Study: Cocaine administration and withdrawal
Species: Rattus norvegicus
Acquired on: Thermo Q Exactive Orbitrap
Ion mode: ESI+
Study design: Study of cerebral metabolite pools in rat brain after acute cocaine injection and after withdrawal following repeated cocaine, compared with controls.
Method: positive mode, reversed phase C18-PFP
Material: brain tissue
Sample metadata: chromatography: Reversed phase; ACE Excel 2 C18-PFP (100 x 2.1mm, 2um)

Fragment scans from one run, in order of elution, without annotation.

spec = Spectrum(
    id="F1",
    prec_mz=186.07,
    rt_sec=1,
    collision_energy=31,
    mz=[77.19,95.14,104.06,107.19,110.11,111.14,120.08,123.21,138.13,139.14,140.22,142.98,149.20,151.13,153.12,157.09,158.14,167.09,168.32,169.00,170.07],
    ab=[59,113,113,36,322,59,136,286,47,143,51,175,62,151,45,152,44,711,466,962,999]
)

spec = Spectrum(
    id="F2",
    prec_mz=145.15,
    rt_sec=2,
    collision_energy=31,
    mz=[85.15,86.14,98.25,99.14,102.02,103.17,127.07],
    ab=[778,45,37,199,40,52,999]
)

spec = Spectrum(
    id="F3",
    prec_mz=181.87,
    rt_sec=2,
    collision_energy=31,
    mz=[133.15,134.16,135.13,136.12,153.11,154.12,161.04,163.22,164.04],
    ab=[486,999,410,57,35,67,37,173,204]
)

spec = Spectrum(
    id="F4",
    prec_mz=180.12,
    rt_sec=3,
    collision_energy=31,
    mz=[105.10,123.15,132.14,133.13,134.14,135.12,137.17,138.17,146.96,151.05,152.05,153.15,161.11,162.11,163.09],
    ab=[44,34,48,605,779,206,36,38,33,160,182,33,186,403,999]
)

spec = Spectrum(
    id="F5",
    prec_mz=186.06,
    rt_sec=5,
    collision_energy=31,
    mz=[77.15,95.09,104.08,110.10,111.16,120.05,123.17,126.20,138.15,139.12,140.19,142.49,143.14,149.22,150.42,151.17,153.08,157.07,158.11,167.12,168.52,169.21,170.12],
    ab=[73,116,124,290,50,132,261,38,37,140,66,41,152,66,34,123,43,170,43,703,657,815,999]
)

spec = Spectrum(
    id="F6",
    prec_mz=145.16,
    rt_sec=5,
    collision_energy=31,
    mz=[85.13,86.18,98.25,99.11,102.00,103.26,126.11,127.06],
    ab=[828,49,40,205,46,56,44,999]
)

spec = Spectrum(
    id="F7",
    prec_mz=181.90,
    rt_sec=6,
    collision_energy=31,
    mz=[133.18,134.13,135.15,136.10,153.00,154.08,162.05,163.24,164.04],
    ab=[535,999,434,65,36,76,34,181,235]
)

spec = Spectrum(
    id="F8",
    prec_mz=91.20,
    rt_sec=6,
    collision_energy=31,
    mz=[73.18],
    ab=[999]
)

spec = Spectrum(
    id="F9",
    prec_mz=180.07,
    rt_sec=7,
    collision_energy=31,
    mz=[105.04,121.25,132.15,133.13,134.15,135.08,137.06,138.21,146.88,151.06,152.09,153.13,161.10,162.03,163.09],
    ab=[39,30,55,499,536,156,31,37,42,154,175,36,146,378,999]
)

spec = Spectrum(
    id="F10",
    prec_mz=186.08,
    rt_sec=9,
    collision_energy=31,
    mz=[77.08,95.11,104.15,110.23,111.09,120.00,123.14,139.18,140.15,142.92,149.09,151.15,157.10,167.08,168.26,169.08,170.00],
    ab=[60,78,96,193,38,120,206,104,30,169,41,131,105,439,347,999,932]
)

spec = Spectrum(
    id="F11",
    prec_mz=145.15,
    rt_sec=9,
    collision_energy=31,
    mz=[85.14,86.18,99.08,101.99,103.11,127.01],
    ab=[760,51,203,41,56,999]
)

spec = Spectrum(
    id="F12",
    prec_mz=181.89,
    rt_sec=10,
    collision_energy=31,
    mz=[133.17,134.14,135.13,136.19,139.12,153.05,154.13,162.03,163.09,163.97,165.15],
    ab=[501,999,431,68,31,48,69,35,175,272,41]
)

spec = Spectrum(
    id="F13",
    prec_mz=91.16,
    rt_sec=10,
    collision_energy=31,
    mz=[73.14],
    ab=[999]
)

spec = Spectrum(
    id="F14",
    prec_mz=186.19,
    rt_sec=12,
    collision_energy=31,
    mz=[77.13,95.12,104.04,110.19,120.08,123.13,139.17,140.21,142.93,149.07,151.07,157.08,158.19,167.12,168.28,169.06,169.99],
    ab=[55,75,62,193,95,226,62,41,128,39,122,80,31,363,285,999,823]
)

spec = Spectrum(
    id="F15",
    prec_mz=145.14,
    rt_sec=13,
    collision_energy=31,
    mz=[85.11,86.20,98.13,99.11,101.98,103.18,126.26,127.08],
    ab=[836,66,36,218,48,52,64,999]
)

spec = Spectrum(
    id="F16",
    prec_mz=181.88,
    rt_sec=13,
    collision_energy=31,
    mz=[133.15,134.14,135.20,136.12,153.15,154.10,162.03,163.27,164.12],
    ab=[505,999,406,75,37,56,35,184,245]
)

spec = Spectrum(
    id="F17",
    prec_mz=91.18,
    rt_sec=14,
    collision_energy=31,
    mz=[63.11,72.25,73.20],
    ab=[44,41,999]
)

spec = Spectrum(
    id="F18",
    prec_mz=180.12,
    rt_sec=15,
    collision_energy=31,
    mz=[105.10,132.34,133.12,134.15,135.17,137.12,138.16,148.01,151.03,152.13,153.16,161.04,162.00,163.05],
    ab=[38,83,595,711,178,39,35,31,143,191,39,146,403,999]
)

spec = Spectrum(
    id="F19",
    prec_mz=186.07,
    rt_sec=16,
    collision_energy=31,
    mz=[77.15,95.06,104.11,110.12,111.21,120.05,123.15,126.17,138.24,139.22,140.10,142.99,149.15,151.10,153.12,157.20,158.15,167.06,168.24,169.04,170.00],
    ab=[63,75,108,353,47,131,276,41,38,131,47,177,70,162,44,160,52,750,454,999,968]
)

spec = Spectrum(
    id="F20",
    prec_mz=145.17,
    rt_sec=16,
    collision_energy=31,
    mz=[85.11,86.13,98.22,99.11,102.01,103.11,126.26,127.07],
    ab=[856,52,39,224,50,65,69,999]
)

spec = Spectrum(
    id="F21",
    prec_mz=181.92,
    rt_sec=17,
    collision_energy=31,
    mz=[133.15,134.15,135.13,136.09,153.19,154.17,162.03,163.15,164.04],
    ab=[475,999,399,61,35,63,36,133,251]
)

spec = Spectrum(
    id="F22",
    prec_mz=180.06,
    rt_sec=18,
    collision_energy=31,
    mz=[105.14,123.07,132.16,133.14,134.16,135.19,147.11,148.01,151.04,152.13,161.09,162.08,163.07],
    ab=[42,32,52,526,587,164,43,30,116,181,160,455,999]
)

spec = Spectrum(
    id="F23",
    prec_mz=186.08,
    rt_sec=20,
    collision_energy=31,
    mz=[77.12,95.07,104.11,110.13,111.19,120.03,123.13,126.17,139.12,140.18,143.02,149.22,151.02,153.10,157.13,158.14,167.09,168.23,169.07,170.01],
    ab=[54,86,87,271,35,116,252,31,118,47,146,47,131,34,131,46,554,388,999,918]
)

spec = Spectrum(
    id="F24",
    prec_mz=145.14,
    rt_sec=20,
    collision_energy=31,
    mz=[85.12,86.17,98.15,99.08,102.00,103.13,127.03],
    ab=[735,52,34,201,44,51,999]
)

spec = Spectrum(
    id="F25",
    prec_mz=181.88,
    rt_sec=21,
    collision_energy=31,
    mz=[133.16,134.14,135.12,136.17,153.16,154.16,162.11,163.27,164.04,165.02],
    ab=[478,999,414,59,42,52,37,167,196,33]
)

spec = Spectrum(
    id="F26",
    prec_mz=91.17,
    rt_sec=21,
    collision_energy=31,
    mz=[72.16,73.18],
    ab=[114,999]
)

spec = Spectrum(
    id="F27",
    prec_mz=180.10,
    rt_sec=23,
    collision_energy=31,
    mz=[105.07,132.18,133.13,134.15,135.11,138.15,145.17,146.97,151.02,152.15,153.16,161.06,161.99,163.08],
    ab=[43,46,541,669,194,39,39,33,98,204,46,151,405,999]
)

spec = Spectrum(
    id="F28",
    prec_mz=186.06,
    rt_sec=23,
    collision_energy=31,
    mz=[77.19,95.08,104.09,110.16,111.21,120.11,123.13,125.07,126.15,138.20,139.18,140.16,142.97,149.10,151.03,152.96,157.16,158.18,167.08,168.24,169.04,170.00],
    ab=[60,98,122,261,44,122,237,46,32,42,136,59,185,54,145,34,143,51,675,413,999,953]
)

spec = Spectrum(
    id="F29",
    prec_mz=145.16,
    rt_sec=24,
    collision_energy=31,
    mz=[85.13,86.09,98.14,99.09,101.98,103.17,126.26,127.09],
    ab=[818,48,31,198,60,58,49,999]
)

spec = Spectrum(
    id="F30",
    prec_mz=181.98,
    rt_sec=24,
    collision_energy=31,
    mz=[105.11,133.16,134.14,135.15,136.10,152.89,154.08,163.32,164.03,165.08],
    ab=[47,447,999,409,87,33,68,175,260,32]
)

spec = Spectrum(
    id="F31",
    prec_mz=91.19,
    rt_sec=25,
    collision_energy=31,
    mz=[73.09],
    ab=[999]
)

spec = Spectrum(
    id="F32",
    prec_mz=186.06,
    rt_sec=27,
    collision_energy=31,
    mz=[77.13,95.13,104.06,110.13,111.22,120.08,123.23,125.17,139.21,140.16,143.03,149.18,151.11,153.05,157.24,158.23,167.11,168.29,169.05,170.11],
    ab=[79,91,104,238,38,131,189,36,119,46,168,50,118,56,134,45,616,354,903,999]
)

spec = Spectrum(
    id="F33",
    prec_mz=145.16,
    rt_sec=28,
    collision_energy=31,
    mz=[85.11,86.14,98.11,99.09,101.97,103.16,127.02],
    ab=[815,57,35,210,53,57,999]
)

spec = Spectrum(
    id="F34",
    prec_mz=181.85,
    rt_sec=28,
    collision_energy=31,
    mz=[133.17,134.14,135.14,136.24,153.05,154.12,163.08,164.00,165.10],
    ab=[496,999,425,58,32,55,145,301,37]
)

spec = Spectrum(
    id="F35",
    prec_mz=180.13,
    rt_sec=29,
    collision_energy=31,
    mz=[105.13,132.06,133.14,134.12,135.16,137.08,138.15,150.97,152.12,161.28,162.08,163.15],
    ab=[40,62,566,605,166,33,35,143,166,194,450,999]
)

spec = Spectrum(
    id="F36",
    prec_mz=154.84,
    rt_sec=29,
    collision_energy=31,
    mz=[93.11,95.08,97.25,99.10,108.09,109.11,110.16,111.11,112.07,113.17,119.23,121.02,122.14,123.15,126.16,127.16,135.97,137.08,138.09,145.68],
    ab=[286,152,54,62,77,422,126,75,35,74,35,35,259,63,112,103,840,999,46,38]
)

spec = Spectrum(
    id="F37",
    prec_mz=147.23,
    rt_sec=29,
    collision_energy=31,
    mz=[72.16,73.23,75.14,112.13,129.15,130.14],
    ab=[466,35,252,119,999,109]
)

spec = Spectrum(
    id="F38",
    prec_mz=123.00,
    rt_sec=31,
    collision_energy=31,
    mz=[57.24,67.03,79.09,81.21,94.08,95.14,105.12,123.26],
    ab=[165,148,289,999,39,435,46,44]
)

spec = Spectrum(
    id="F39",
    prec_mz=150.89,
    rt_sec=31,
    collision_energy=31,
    mz=[107.19,109.11,123.11,132.92],
    ab=[183,50,60,999]
)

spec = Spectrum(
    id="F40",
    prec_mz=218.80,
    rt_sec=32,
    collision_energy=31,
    mz=[200.89,218.85],
    ab=[999,55]
)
